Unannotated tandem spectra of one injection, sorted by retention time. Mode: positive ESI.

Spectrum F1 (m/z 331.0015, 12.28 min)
	98.9846 [17.0%]
	176.9893 [1.4%]
	258.8771 [3.5%]
	268.2634 [14.4%]
	269.2667 [100.0%]
	270.2698 [10.2%]
	284.8550 [1.0%]
	302.8669 [4.6%]

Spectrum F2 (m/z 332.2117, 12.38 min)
	98.9845 [32.5%]
	210.0564 [7.3%]
	260.8745 [16.5%]
	268.2632 [12.6%]
	269.2666 [26.7%]
	270.2697 [100.0%]
	271.2723 [9.2%]
	303.8668 [8.8%]
	304.8644 [19.9%]
	332.2122 [62.5%]

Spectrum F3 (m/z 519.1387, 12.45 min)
	73.0473 [4.5%]
	91.0578 [30.3%]
	149.0449 [11.4%]
	167.0553 [43.3%]
	225.0418 [5.3%]
	281.0517 [10.6%]
	299.0615 [100.0%]
	300.0628 [15.2%]
	344.9763 [30.0%]
	359.0282 [13.8%]

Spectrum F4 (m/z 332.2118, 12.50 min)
	98.9846 [30.3%]
	210.0562 [6.8%]
	260.8748 [17.9%]
	268.2632 [10.7%]
	269.2666 [26.3%]
	270.2697 [100.0%]
	271.2722 [8.4%]
	303.8672 [7.0%]
	304.8644 [20.9%]
	332.2124 [61.0%]

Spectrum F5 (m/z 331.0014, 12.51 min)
	98.9845 [19.1%]
	176.9891 [1.4%]
	258.8770 [4.2%]
	268.2633 [13.6%]
	269.2666 [100.0%]
	270.2698 [10.6%]
	284.8554 [1.2%]
	302.8663 [4.4%]

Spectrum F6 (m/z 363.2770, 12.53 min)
	57.0706 [3.5%]
	266.2476 [81.6%]
	267.2514 [6.9%]
	271.0858 [3.4%]
	272.8745 [3.8%]
	279.0547 [3.6%]
	297.0647 [18.9%]
	302.2243 [100.0%]
	303.2255 [3.8%]
	336.8023 [10.0%]

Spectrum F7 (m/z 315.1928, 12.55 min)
	176.8678 [7.5%]
	238.8674 [11.0%]
	254.2118 [38.3%]
	254.2480 [27.0%]
	256.8788 [100.0%]
	257.8804 [14.2%]
	269.2668 [16.2%]
	282.8582 [25.1%]
	300.8686 [90.3%]
	301.8702 [15.5%]

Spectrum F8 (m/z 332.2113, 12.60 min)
	98.9846 [33.3%]
	210.0561 [6.9%]
	260.8746 [18.5%]
	268.2633 [11.4%]
	269.2668 [29.3%]
	270.2698 [100.0%]
	271.2724 [9.9%]
	303.8669 [8.1%]
	304.8647 [22.5%]
	332.2123 [63.1%]

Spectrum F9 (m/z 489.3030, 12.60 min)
	77.0915 [1.1%]
	86.0040 [1.3%]
	111.9745 [1.3%]
	336.8018 [2.0%]
	353.1502 [2.4%]
	362.7827 [2.1%]
	489.3019 [100.0%]

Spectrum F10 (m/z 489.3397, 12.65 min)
	67.0233 [18.1%]
	97.0556 [2.5%]
	241.9590 [2.7%]
	351.1467 [3.4%]
	362.7823 [3.1%]
	489.3445 [100.0%]

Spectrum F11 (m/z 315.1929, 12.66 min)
	176.8680 [8.7%]
	238.8681 [16.0%]
	254.2121 [37.1%]
	254.2483 [27.6%]
	256.8787 [100.0%]
	257.8799 [15.5%]
	269.2667 [15.5%]
	282.8579 [24.3%]
	300.8685 [93.7%]
	301.8699 [16.7%]

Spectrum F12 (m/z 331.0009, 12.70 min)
	98.9846 [19.9%]
	176.9889 [1.7%]
	258.8775 [4.1%]
	268.2633 [15.2%]
	269.2666 [100.0%]
	270.2697 [11.2%]
	284.8558 [1.5%]
	302.8670 [5.0%]

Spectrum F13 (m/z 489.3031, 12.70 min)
	63.9406 [1.2%]
	67.0729 [8.1%]
	135.9982 [1.3%]
	164.1216 [1.2%]
	186.9766 [1.3%]
	289.0159 [1.4%]
	336.8050 [1.6%]
	362.7832 [2.6%]
	409.2293 [1.5%]
	489.3009 [100.0%]

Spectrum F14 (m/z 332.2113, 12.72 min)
	98.9845 [32.9%]
	210.0560 [7.0%]
	260.8746 [20.4%]
	268.2632 [12.1%]
	269.2667 [28.8%]
	270.2697 [100.0%]
	271.2724 [9.8%]
	303.8668 [7.1%]
	304.8645 [23.1%]
	332.2123 [66.9%]

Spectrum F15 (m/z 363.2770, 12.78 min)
	57.0706 [3.1%]
	89.0605 [3.1%]
	266.2480 [72.6%]
	266.2751 [3.4%]
	272.8732 [3.8%]
	279.0542 [7.2%]
	297.0645 [16.3%]
	302.2244 [100.0%]
	303.2291 [7.1%]
	336.8025 [11.9%]

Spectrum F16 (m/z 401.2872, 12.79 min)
	127.0325 [9.0%]
	156.0590 [2.2%]
	168.0766 [11.1%]
	181.0859 [2.7%]
	201.0567 [3.1%]
	202.0642 [6.0%]
	219.1742 [2.8%]
	301.1263 [2.4%]
	357.1401 [14.9%]
	401.2875 [100.0%]

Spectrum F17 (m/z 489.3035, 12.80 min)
	50.9232 [1.6%]
	67.0739 [13.0%]
	79.9513 [1.5%]
	116.0820 [1.7%]
	185.0367 [1.6%]
	336.8024 [2.7%]
	362.7839 [3.0%]
	489.3015 [100.0%]

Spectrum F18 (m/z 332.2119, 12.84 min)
	98.9845 [37.6%]
	210.0559 [7.2%]
	260.8746 [21.8%]
	268.2632 [12.2%]
	269.2667 [29.8%]
	270.2697 [100.0%]
	271.2728 [10.8%]
	303.8675 [8.7%]
	304.8644 [23.7%]
	332.2123 [76.3%]

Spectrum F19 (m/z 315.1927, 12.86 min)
	238.8680 [15.3%]
	254.2116 [31.5%]
	254.2480 [28.8%]
	256.8787 [100.0%]
	257.8805 [16.4%]
	269.2662 [13.7%]
	282.8578 [24.7%]
	300.8684 [86.4%]
	301.8699 [13.1%]
	315.1884 [84.9%]

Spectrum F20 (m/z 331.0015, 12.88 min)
	98.9845 [20.7%]
	176.9888 [1.7%]
	258.8772 [4.5%]
	268.2633 [14.5%]
	269.2666 [100.0%]
	270.2697 [10.2%]
	284.8562 [1.6%]
	302.8669 [5.8%]

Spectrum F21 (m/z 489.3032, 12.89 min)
	54.8956 [1.3%]
	67.0722 [4.8%]
	67.0759 [5.3%]
	148.8434 [1.4%]
	336.8028 [2.6%]
	362.7806 [2.4%]
	489.3004 [100.0%]

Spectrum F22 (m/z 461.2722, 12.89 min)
	126.1075 [1.4%]
	137.1420 [1.4%]
	337.1713 [1.5%]
	352.7988 [1.4%]
	355.1820 [1.6%]
	359.0264 [8.6%]
	381.1980 [11.5%]
	389.2470 [2.2%]
	401.2488 [1.4%]
	461.2707 [100.0%]

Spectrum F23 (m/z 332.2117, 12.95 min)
	98.9845 [36.3%]
	260.8747 [21.1%]
	268.2635 [10.8%]
	269.2668 [28.5%]
	270.2698 [100.0%]
	271.2727 [8.4%]
	286.8537 [7.7%]
	303.8682 [7.4%]
	304.8645 [22.8%]
	332.2123 [67.0%]

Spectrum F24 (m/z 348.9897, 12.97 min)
	59.0499 [4.9%]
	69.0705 [14.8%]
	139.0154 [44.9%]
	196.9749 [23.6%]
	210.8748 [5.3%]
	215.0237 [7.2%]
	272.8751 [23.9%]
	272.9818 [100.0%]
	334.8396 [13.0%]
	348.9892 [70.5%]

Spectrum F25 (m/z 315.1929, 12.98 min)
	238.8680 [15.1%]
	254.2116 [32.9%]
	254.2478 [27.3%]
	256.8788 [100.0%]
	257.8805 [13.0%]
	269.2663 [12.8%]
	282.8578 [22.5%]
	300.8685 [88.7%]
	301.8701 [13.9%]
	315.1886 [95.6%]

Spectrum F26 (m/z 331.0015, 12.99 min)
	98.9846 [19.0%]
	176.9891 [1.7%]
	240.8666 [1.0%]
	258.8773 [4.7%]
	268.2634 [15.4%]
	269.2667 [100.0%]
	270.2698 [10.4%]
	284.8566 [1.5%]
	302.8669 [5.8%]

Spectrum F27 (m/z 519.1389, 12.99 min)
	73.0474 [6.2%]
	91.0580 [23.1%]
	149.0451 [12.8%]
	167.0556 [45.6%]
	184.0737 [14.4%]
	281.0491 [13.8%]
	299.0616 [100.0%]
	300.0623 [6.4%]
	344.9745 [23.5%]
	359.0299 [7.8%]

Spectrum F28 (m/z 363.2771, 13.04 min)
	89.0601 [7.6%]
	266.2479 [75.3%]
	267.2500 [3.5%]
	271.0849 [3.7%]
	272.8733 [3.2%]
	297.0642 [20.1%]
	302.2242 [100.0%]
	303.2285 [10.2%]
	317.1458 [3.3%]
	336.8029 [13.6%]

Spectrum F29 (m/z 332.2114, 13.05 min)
	98.9845 [43.4%]
	210.0563 [7.3%]
	260.8748 [20.5%]
	268.2633 [10.5%]
	269.2667 [29.1%]
	270.2698 [100.0%]
	271.2724 [10.7%]
	303.8672 [7.6%]
	304.8646 [24.2%]
	332.2125 [70.1%]

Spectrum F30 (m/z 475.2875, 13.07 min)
	81.0484 [44.7%]
	89.0602 [100.0%]
	120.9665 [53.6%]
	353.1263 [69.1%]
	417.2051 [57.7%]
	431.2161 [57.7%]

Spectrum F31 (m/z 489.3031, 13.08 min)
	59.9231 [1.3%]
	113.9378 [1.4%]
	239.2085 [1.5%]
	259.2662 [1.6%]
	336.8027 [6.0%]
	429.2855 [2.0%]
	489.3019 [100.0%]

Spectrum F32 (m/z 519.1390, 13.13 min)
	91.0578 [36.0%]
	149.0443 [15.8%]
	167.0551 [49.5%]
	184.0735 [17.8%]
	239.0938 [5.1%]
	281.0499 [11.1%]
	299.0615 [100.0%]
	300.0620 [11.0%]
	344.9756 [28.7%]
	359.0290 [11.0%]

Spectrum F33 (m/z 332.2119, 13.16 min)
	98.9846 [38.3%]
	259.8778 [6.8%]
	260.8747 [22.9%]
	268.2633 [11.4%]
	269.2666 [28.0%]
	270.2698 [100.0%]
	271.2725 [10.4%]
	303.8671 [8.8%]
	304.8643 [25.9%]
	332.2123 [70.7%]

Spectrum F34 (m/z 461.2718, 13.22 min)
	91.0580 [1.9%]
	287.1466 [2.2%]
	313.2001 [1.4%]
	359.0268 [4.7%]
	366.7753 [2.1%]
	371.2409 [2.0%]
	381.1962 [16.2%]
	389.2497 [3.0%]
	401.2482 [1.5%]
	461.2703 [100.0%]

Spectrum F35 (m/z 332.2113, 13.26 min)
	98.9845 [37.9%]
	210.0559 [8.2%]
	260.8745 [19.8%]
	268.2633 [12.0%]
	269.2668 [30.5%]
	270.2698 [100.0%]
	271.2726 [9.1%]
	303.8670 [8.6%]
	304.8647 [25.5%]
	332.2124 [74.6%]

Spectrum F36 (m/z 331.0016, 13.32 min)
	98.9845 [22.4%]
	174.9921 [1.1%]
	176.9892 [2.0%]
	258.8770 [4.8%]
	268.2633 [13.6%]
	269.2666 [100.0%]
	270.2696 [9.8%]
	284.8547 [1.8%]
	302.8665 [5.7%]

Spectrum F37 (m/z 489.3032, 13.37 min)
	50.9377 [1.1%]
	99.8855 [1.2%]
	104.1004 [1.3%]
	131.0004 [1.4%]
	216.9805 [1.5%]
	362.7821 [3.0%]
	489.3018 [100.0%]

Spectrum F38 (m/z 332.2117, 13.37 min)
	98.9845 [36.1%]
	260.8746 [19.0%]
	268.2632 [10.5%]
	269.2666 [29.0%]
	270.2697 [100.0%]
	271.2724 [8.8%]
	286.8535 [7.7%]
	303.8676 [9.6%]
	304.8644 [25.8%]
	332.2124 [74.1%]

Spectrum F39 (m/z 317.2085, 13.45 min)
	178.8661 [8.0%]
	240.8664 [13.8%]
	256.2270 [55.4%]
	258.8770 [100.0%]
	259.8784 [10.5%]
	284.8563 [26.0%]
	288.8428 [45.7%]
	302.8668 [81.0%]
	303.8671 [9.1%]
	317.2090 [22.4%]

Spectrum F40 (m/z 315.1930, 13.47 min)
	176.8676 [7.9%]
	238.8681 [15.6%]
	254.2119 [35.3%]
	254.2483 [26.4%]
	256.8788 [100.0%]
	257.8802 [13.5%]
	269.2667 [12.0%]
	282.8582 [22.4%]
	300.8686 [83.3%]
	301.8701 [12.1%]

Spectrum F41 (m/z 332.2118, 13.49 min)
	98.9846 [45.1%]
	260.8748 [23.3%]
	268.2628 [11.5%]
	269.2665 [29.6%]
	270.2697 [100.0%]
	271.2727 [9.4%]
	286.8540 [8.1%]
	303.8672 [10.2%]
	304.8646 [28.6%]
	332.2124 [82.1%]

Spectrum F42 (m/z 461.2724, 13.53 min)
	66.9469 [11.9%]
	167.0553 [1.6%]
	287.1442 [1.6%]
	352.7961 [1.6%]
	359.0276 [7.9%]
	371.2394 [2.5%]
	381.1968 [6.0%]
	389.2527 [1.7%]
	403.2318 [1.8%]
	461.2707 [100.0%]

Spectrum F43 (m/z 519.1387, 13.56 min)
	73.0476 [9.0%]
	91.0578 [27.4%]
	149.0450 [5.3%]
	167.0553 [39.5%]
	184.0735 [11.2%]
	239.0955 [4.9%]
	281.0510 [15.4%]
	299.0616 [100.0%]
	344.9776 [26.4%]
	359.0294 [5.3%]

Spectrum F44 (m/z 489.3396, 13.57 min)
	234.9940 [5.3%]
	249.1242 [2.7%]
	298.9238 [3.3%]
	308.3807 [2.2%]
	315.1652 [3.0%]
	316.9323 [4.0%]
	334.9453 [9.2%]
	378.3520 [2.8%]
	489.3434 [100.0%]

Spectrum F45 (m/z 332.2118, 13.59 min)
	98.9846 [39.2%]
	210.0563 [8.2%]
	260.8748 [20.8%]
	268.2633 [12.3%]
	269.2669 [27.4%]
	270.2698 [100.0%]
	271.2728 [9.1%]
	303.8675 [8.7%]
	304.8648 [26.8%]
	332.2126 [78.1%]

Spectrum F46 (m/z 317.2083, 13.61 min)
	178.8662 [8.2%]
	240.8668 [13.1%]
	256.2268 [49.6%]
	258.8770 [100.0%]
	284.8564 [22.3%]
	288.8427 [52.1%]
	299.1976 [18.1%]
	302.8666 [83.9%]
	303.8680 [8.1%]
	317.2094 [39.6%]

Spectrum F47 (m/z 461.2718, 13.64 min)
	66.9465 [11.2%]
	213.0090 [1.4%]
	229.1038 [1.2%]
	359.0264 [2.6%]
	371.2404 [1.8%]
	381.1966 [7.7%]
	389.2480 [2.6%]
	410.8687 [1.3%]
	417.2213 [1.5%]
	461.2700 [100.0%]

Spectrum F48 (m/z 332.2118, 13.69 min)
	98.9846 [39.4%]
	260.8747 [23.0%]
	268.2636 [11.7%]
	269.2669 [27.8%]
	270.2699 [100.0%]
	271.2730 [9.8%]
	303.8678 [10.7%]
	304.8647 [28.5%]
	315.1626 [11.1%]
	332.2126 [83.7%]

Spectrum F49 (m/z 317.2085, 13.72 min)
	240.8662 [21.6%]
	256.2270 [62.0%]
	258.8771 [100.0%]
	259.8790 [9.9%]
	284.8557 [21.5%]
	288.8426 [52.0%]
	299.1985 [27.3%]
	302.8669 [94.9%]
	303.8688 [10.3%]
	317.2105 [58.1%]

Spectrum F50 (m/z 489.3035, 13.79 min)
	147.1286 [1.3%]
	155.1460 [1.5%]
	315.1639 [1.7%]
	333.1737 [3.1%]
	336.8051 [2.2%]
	362.7820 [2.5%]
	489.3019 [100.0%]

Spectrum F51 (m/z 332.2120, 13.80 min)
	98.9846 [44.6%]
	260.8747 [23.1%]
	268.2634 [13.9%]
	269.2667 [28.3%]
	270.2699 [100.0%]
	271.2725 [10.9%]
	303.8674 [9.7%]
	304.8646 [30.1%]
	315.1624 [10.1%]
	332.2125 [82.4%]

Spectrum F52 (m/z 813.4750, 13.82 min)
	78.0415 [1.8%]
	109.0482 [2.4%]
	233.1243 [2.6%]
	273.3036 [2.4%]
	310.9346 [2.4%]
	681.4309 [12.0%]
	714.8319 [2.3%]
	740.1173 [3.0%]
	813.4755 [100.0%]

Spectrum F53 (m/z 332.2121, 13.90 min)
	98.9846 [43.7%]
	260.8749 [23.2%]
	268.2636 [11.9%]
	269.2668 [28.4%]
	270.2700 [100.0%]
	271.2729 [10.8%]
	286.8539 [9.1%]
	303.8671 [10.0%]
	304.8646 [27.9%]
	332.2126 [82.9%]

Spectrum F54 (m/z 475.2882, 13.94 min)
	59.0498 [2.6%]
	223.9467 [2.6%]
	241.0000 [2.9%]
	340.8005 [2.1%]
	353.1308 [2.8%]
	429.2803 [4.1%]
	431.2208 [4.3%]
	443.0887 [3.8%]
	457.1032 [3.3%]
	475.2826 [100.0%]

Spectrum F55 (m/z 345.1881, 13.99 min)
	255.1571 [6.4%]
	266.2470 [8.1%]
	283.2464 [8.0%]
	284.2586 [94.8%]
	285.2616 [6.0%]
	309.1514 [14.1%]
	312.1932 [8.6%]
	327.1612 [12.3%]
	330.2035 [6.4%]
	345.1886 [100.0%]

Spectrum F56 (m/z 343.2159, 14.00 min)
	57.0706 [4.8%]
	274.8725 [4.9%]
	275.2020 [5.9%]
	282.2432 [73.3%]
	282.2792 [22.4%]
	293.1779 [22.7%]
	311.1893 [100.0%]
	312.1924 [7.3%]
	329.1998 [82.3%]
	343.2114 [5.0%]

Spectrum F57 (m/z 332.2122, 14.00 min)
	98.9847 [44.0%]
	260.8749 [22.6%]
	268.2636 [12.2%]
	269.2670 [28.0%]
	270.2700 [100.0%]
	271.2729 [8.7%]
	286.8539 [8.3%]
	303.8676 [8.7%]
	304.8648 [26.2%]
	332.2128 [81.2%]

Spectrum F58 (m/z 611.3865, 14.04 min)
	91.0578 [2.1%]
	235.2057 [1.9%]
	317.1459 [2.1%]
	319.1409 [13.4%]
	320.1448 [27.4%]
	321.1412 [100.0%]
	322.1443 [9.3%]
	337.1501 [2.3%]
	338.1562 [7.0%]
	339.1532 [25.8%]

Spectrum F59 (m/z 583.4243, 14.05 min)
	59.0499 [2.0%]
	67.0713 [7.0%]
	101.0602 [25.7%]
	293.1796 [7.1%]
	311.1889 [45.4%]
	312.1935 [2.2%]
	329.1999 [100.0%]
	330.2028 [8.5%]
	347.2112 [35.1%]
	348.2142 [2.2%]

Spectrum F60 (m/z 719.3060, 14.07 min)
	67.0375 [24.1%]
	351.1507 [48.5%]
	353.1473 [46.6%]
	355.1480 [38.2%]
	655.2826 [31.5%]
	669.2708 [21.4%]
	670.2840 [30.9%]
	671.2841 [100.0%]
	687.2793 [37.9%]
	689.2920 [27.0%]

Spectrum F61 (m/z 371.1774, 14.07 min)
	73.0458 [10.7%]
	91.0560 [43.9%]
	217.1951 [9.7%]
	235.2059 [8.9%]
	285.0097 [33.4%]
	318.1283 [7.3%]
	319.1254 [37.9%]
	320.1457 [20.1%]
	321.1414 [100.0%]
	339.1520 [22.4%]

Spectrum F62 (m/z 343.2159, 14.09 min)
	66.9268 [4.5%]
	282.2428 [41.2%]
	282.2788 [12.4%]
	293.1783 [22.5%]
	311.1892 [100.0%]
	312.1930 [6.8%]
	314.2237 [3.7%]
	329.1999 [76.9%]
	330.2041 [4.4%]
	343.2111 [3.5%]

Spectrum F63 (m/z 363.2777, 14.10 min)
	57.0706 [10.3%]
	59.0500 [6.3%]
	69.0705 [4.6%]
	144.9978 [17.4%]
	266.2477 [100.0%]
	267.2511 [5.4%]
	297.0642 [22.6%]
	302.2244 [94.3%]
	335.2170 [16.8%]
	336.8045 [14.7%]

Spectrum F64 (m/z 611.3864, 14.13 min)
	101.0601 [1.4%]
	235.2062 [1.5%]
	317.1445 [3.5%]
	319.1405 [14.0%]
	320.1448 [26.9%]
	321.1413 [100.0%]
	322.1455 [4.4%]
	337.1497 [3.4%]
	338.1547 [8.7%]
	339.1526 [26.7%]

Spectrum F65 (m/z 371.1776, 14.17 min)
	73.0457 [14.4%]
	91.0559 [60.0%]
	217.1953 [8.3%]
	235.2059 [8.0%]
	285.0098 [47.4%]
	319.1255 [36.8%]
	320.1450 [21.4%]
	321.1413 [100.0%]
	339.1517 [22.8%]
	355.0693 [8.9%]

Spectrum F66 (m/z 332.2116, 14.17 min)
	98.9846 [44.2%]
	260.8749 [22.1%]
	268.2636 [11.6%]
	269.2669 [27.6%]
	270.2699 [100.0%]
	271.2730 [10.8%]
	286.8539 [7.7%]
	303.8674 [7.9%]
	304.8648 [24.7%]
	332.2126 [88.5%]

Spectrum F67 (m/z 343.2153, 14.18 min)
	282.2427 [48.9%]
	282.2786 [15.9%]
	283.2455 [3.2%]
	293.1778 [19.2%]
	311.1891 [100.0%]
	312.1925 [6.9%]
	314.2228 [2.6%]
	329.1998 [68.6%]
	330.2034 [4.4%]
	343.2120 [4.0%]

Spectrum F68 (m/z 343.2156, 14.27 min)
	240.2324 [5.8%]
	274.8726 [5.7%]
	275.2009 [6.1%]
	282.2432 [94.6%]
	282.2791 [24.9%]
	283.2461 [5.7%]
	293.1779 [23.7%]
	311.1892 [100.0%]
	312.1930 [8.3%]
	329.1997 [76.2%]

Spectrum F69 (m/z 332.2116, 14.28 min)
	98.9846 [48.6%]
	210.0561 [8.3%]
	260.8749 [22.5%]
	268.2638 [11.1%]
	269.2669 [28.5%]
	270.2700 [100.0%]
	271.2733 [8.4%]
	303.8670 [8.8%]
	304.8648 [29.1%]
	332.2126 [88.1%]

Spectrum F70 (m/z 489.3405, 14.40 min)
	66.9716 [18.0%]
	112.9290 [2.6%]
	146.9821 [2.7%]
	315.1294 [21.3%]
	317.1454 [53.0%]
	318.1470 [7.6%]
	335.1571 [13.3%]
	351.1506 [4.1%]
	362.7847 [2.9%]
	489.3437 [100.0%]

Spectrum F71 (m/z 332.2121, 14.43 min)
	98.9846 [38.6%]
	260.8749 [25.7%]
	268.2635 [12.3%]
	269.2667 [29.1%]
	270.2699 [100.0%]
	271.2728 [10.2%]
	286.8540 [7.7%]
	303.8673 [11.8%]
	304.8648 [32.9%]
	332.2126 [89.9%]

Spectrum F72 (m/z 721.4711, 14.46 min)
	63.9309 [1.8%]
	70.0656 [2.4%]
	268.7121 [2.0%]
	393.4431 [2.5%]
	721.4707 [100.0%]

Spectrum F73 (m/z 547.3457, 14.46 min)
	89.0605 [2.7%]
	100.8670 [1.6%]
	150.0269 [1.4%]
	220.9384 [2.2%]
	274.8714 [11.9%]
	280.9466 [1.8%]
	282.8692 [1.7%]
	547.3454 [100.0%]

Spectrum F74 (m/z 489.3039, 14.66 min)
	90.8814 [1.9%]
	90.9775 [2.1%]
	248.9079 [2.4%]
	267.7166 [2.2%]
	268.0143 [2.1%]
	315.1302 [3.0%]
	317.1444 [20.1%]
	335.1568 [4.0%]
	362.7784 [3.5%]
	489.3017 [100.0%]

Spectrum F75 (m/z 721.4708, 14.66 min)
	98.9888 [2.7%]
	128.8860 [2.5%]
	225.8257 [2.5%]
	269.9821 [2.4%]
	721.4698 [100.0%]

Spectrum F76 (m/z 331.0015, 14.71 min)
	98.9846 [27.1%]
	174.9921 [1.2%]
	176.9892 [2.1%]
	240.8669 [1.1%]
	258.8774 [6.1%]
	268.2636 [15.6%]
	269.2668 [100.0%]
	270.2700 [11.0%]
	284.8570 [1.6%]
	302.8672 [7.3%]

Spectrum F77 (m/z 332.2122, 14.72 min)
	98.9846 [54.1%]
	260.8749 [27.0%]
	268.2639 [13.2%]
	269.2670 [30.6%]
	270.2700 [100.0%]
	271.2727 [9.8%]
	286.8537 [10.3%]
	303.8677 [12.6%]
	304.8647 [30.4%]
	332.2127 [93.1%]

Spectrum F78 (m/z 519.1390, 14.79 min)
	91.0580 [36.8%]
	149.0450 [13.5%]
	167.0557 [49.1%]
	184.0736 [26.2%]
	223.0635 [4.4%]
	281.0521 [10.8%]
	299.0618 [100.0%]
	300.0619 [11.9%]
	344.9758 [21.8%]
	359.0285 [14.8%]

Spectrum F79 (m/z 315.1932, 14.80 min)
	176.8682 [9.4%]
	238.8685 [16.3%]
	254.2121 [35.3%]
	254.2484 [24.5%]
	256.8789 [100.0%]
	257.8801 [14.5%]
	269.2667 [10.4%]
	282.8580 [26.8%]
	300.8688 [90.1%]
	301.8699 [16.0%]

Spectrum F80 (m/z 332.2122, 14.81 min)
	98.9846 [44.8%]
	259.8776 [10.8%]
	260.8749 [30.7%]
	268.2640 [13.5%]
	269.2668 [25.5%]
	270.2700 [100.0%]
	286.8543 [10.4%]
	303.8675 [11.1%]
	304.8647 [34.0%]
	332.2126 [94.9%]

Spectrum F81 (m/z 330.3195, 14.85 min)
	85.0892 [1.1%]
	98.9846 [14.8%]
	176.9898 [1.1%]
	258.8774 [3.3%]
	268.2636 [100.0%]
	269.2668 [63.3%]
	270.2698 [2.9%]
	302.8672 [3.9%]
	330.3163 [2.0%]

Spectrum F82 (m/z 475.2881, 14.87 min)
	81.0706 [3.6%]
	89.0601 [3.0%]
	93.0705 [3.0%]
	119.0856 [3.4%]
	121.1014 [2.9%]
	129.0548 [3.0%]
	353.1274 [3.2%]
	429.2828 [4.6%]
	431.2155 [3.6%]
	475.2818 [100.0%]

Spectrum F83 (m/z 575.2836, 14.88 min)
	114.8419 [0.9%]
	151.0186 [1.0%]
	213.8526 [1.1%]
	266.9039 [1.2%]
	270.8771 [10.2%]
	318.8630 [1.1%]
	346.3380 [1.1%]
	455.3368 [1.7%]
	503.3946 [1.1%]
	575.2818 [100.0%]

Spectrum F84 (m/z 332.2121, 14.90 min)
	98.9847 [53.6%]
	259.8774 [11.1%]
	260.8749 [31.3%]
	268.2635 [10.9%]
	269.2669 [28.3%]
	270.2701 [99.9%]
	286.8538 [10.6%]
	303.8680 [11.8%]
	304.8648 [36.0%]
	332.2128 [100.0%]

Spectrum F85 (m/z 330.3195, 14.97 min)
	98.9846 [14.6%]
	176.9896 [1.1%]
	258.8773 [3.3%]
	268.2635 [100.0%]
	269.2668 [62.3%]
	270.2698 [2.1%]
	284.8563 [1.1%]
	302.8672 [3.7%]
	330.3167 [2.0%]

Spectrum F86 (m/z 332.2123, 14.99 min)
	98.9846 [48.7%]
	260.8748 [30.8%]
	268.2637 [14.0%]
	269.2668 [27.3%]
	270.2700 [100.0%]
	271.2732 [10.7%]
	286.8539 [11.2%]
	303.8680 [11.3%]
	304.8645 [34.6%]
	332.2126 [98.9%]

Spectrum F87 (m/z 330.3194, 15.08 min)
	98.9850 [16.2%]
	176.9897 [1.3%]
	258.8784 [4.5%]
	268.2645 [100.0%]
	269.2678 [77.4%]
	270.2709 [3.4%]
	284.8566 [1.4%]
	301.8718 [1.3%]
	302.8681 [5.8%]
	330.3164 [2.5%]

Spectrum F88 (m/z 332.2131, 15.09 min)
	98.9846 [55.2%]
	260.8750 [31.8%]
	268.2633 [11.6%]
	269.2670 [29.8%]
	270.2701 [100.0%]
	271.2731 [10.5%]
	286.8540 [9.9%]
	303.8673 [11.9%]
	304.8648 [38.3%]
	332.2127 [97.1%]

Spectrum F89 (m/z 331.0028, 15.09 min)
	98.9846 [27.5%]
	174.9921 [1.2%]
	176.9893 [2.0%]
	258.8773 [7.3%]
	268.2637 [13.6%]
	269.2669 [100.0%]
	270.2701 [10.1%]
	284.8558 [1.9%]
	302.8674 [8.4%]

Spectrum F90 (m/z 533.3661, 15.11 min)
	274.8708 [11.4%]
	409.2274 [2.2%]
	413.4523 [2.4%]
	487.3243 [2.8%]
	533.3606 [100.0%]

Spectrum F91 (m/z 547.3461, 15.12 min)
	67.9006 [1.8%]
	89.0602 [3.2%]
	220.9358 [2.0%]
	237.0177 [1.9%]
	258.9346 [1.9%]
	274.8728 [25.0%]
	275.8734 [2.0%]
	283.9118 [1.8%]
	359.9340 [1.9%]
	547.3438 [100.0%]

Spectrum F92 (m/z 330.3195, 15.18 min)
	98.9846 [15.5%]
	258.8772 [3.6%]
	268.2635 [100.0%]
	269.2668 [62.4%]
	270.2700 [2.5%]
	284.8560 [1.0%]
	302.8671 [4.6%]
	330.3164 [1.9%]

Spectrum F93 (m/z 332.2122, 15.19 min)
	98.9846 [50.3%]
	259.8783 [11.1%]
	260.8750 [32.5%]
	268.2640 [9.8%]
	269.2669 [29.9%]
	270.2700 [100.0%]
	286.8539 [10.7%]
	303.8675 [10.8%]
	304.8647 [36.5%]
	332.2126 [96.7%]

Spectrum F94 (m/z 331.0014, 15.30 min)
	98.9846 [28.1%]
	174.9922 [1.1%]
	176.9893 [2.5%]
	240.8672 [1.3%]
	258.8773 [7.2%]
	268.2635 [15.1%]
	269.2669 [100.0%]
	270.2699 [11.3%]
	284.8562 [2.5%]
	302.8669 [9.2%]

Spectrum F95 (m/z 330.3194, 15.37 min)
	85.0892 [1.1%]
	98.9846 [15.4%]
	176.9892 [1.1%]
	258.8772 [3.3%]
	268.2635 [100.0%]
	269.2668 [63.3%]
	270.2703 [2.7%]
	284.8552 [1.3%]
	302.8670 [4.7%]
	330.3157 [2.2%]

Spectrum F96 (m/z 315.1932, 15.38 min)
	176.8680 [8.8%]
	238.8683 [14.1%]
	254.2121 [33.7%]
	254.2482 [23.5%]
	256.8790 [100.0%]
	257.8802 [15.6%]
	269.2666 [9.9%]
	282.8586 [23.4%]
	300.8689 [87.1%]
	301.8709 [15.3%]

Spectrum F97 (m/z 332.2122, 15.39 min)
	98.9846 [46.5%]
	259.8779 [10.0%]
	260.8748 [32.2%]
	268.2638 [11.5%]
	269.2669 [27.1%]
	270.2700 [85.2%]
	286.8542 [11.4%]
	303.8679 [11.6%]
	304.8645 [36.0%]
	332.2124 [100.0%]

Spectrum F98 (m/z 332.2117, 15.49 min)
	98.9847 [45.3%]
	259.8780 [11.4%]
	260.8748 [36.1%]
	268.2636 [10.9%]
	269.2670 [29.0%]
	270.2701 [100.0%]
	286.8541 [11.0%]
	303.8678 [12.3%]
	304.8649 [37.3%]
	332.2127 [94.1%]

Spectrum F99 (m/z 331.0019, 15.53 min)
	98.9846 [27.8%]
	174.9919 [1.4%]
	176.9889 [2.1%]
	240.8669 [1.2%]
	258.8773 [8.1%]
	268.2636 [14.1%]
	269.2669 [100.0%]
	270.2701 [10.1%]
	284.8564 [2.5%]
	302.8670 [8.3%]

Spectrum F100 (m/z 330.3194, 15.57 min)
	98.9846 [16.7%]
	176.9897 [1.0%]
	258.8773 [4.2%]
	268.2636 [100.0%]
	269.2669 [73.0%]
	270.2696 [3.2%]
	284.8561 [1.3%]
	301.8701 [1.1%]
	302.8673 [5.0%]
	330.3163 [2.6%]

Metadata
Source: Bathymodiolus puteoserpentis
Acquired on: Q Exactive
Preparation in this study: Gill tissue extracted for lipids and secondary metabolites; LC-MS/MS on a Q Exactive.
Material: gill tissue
Dataset: Bathymodiolus comp
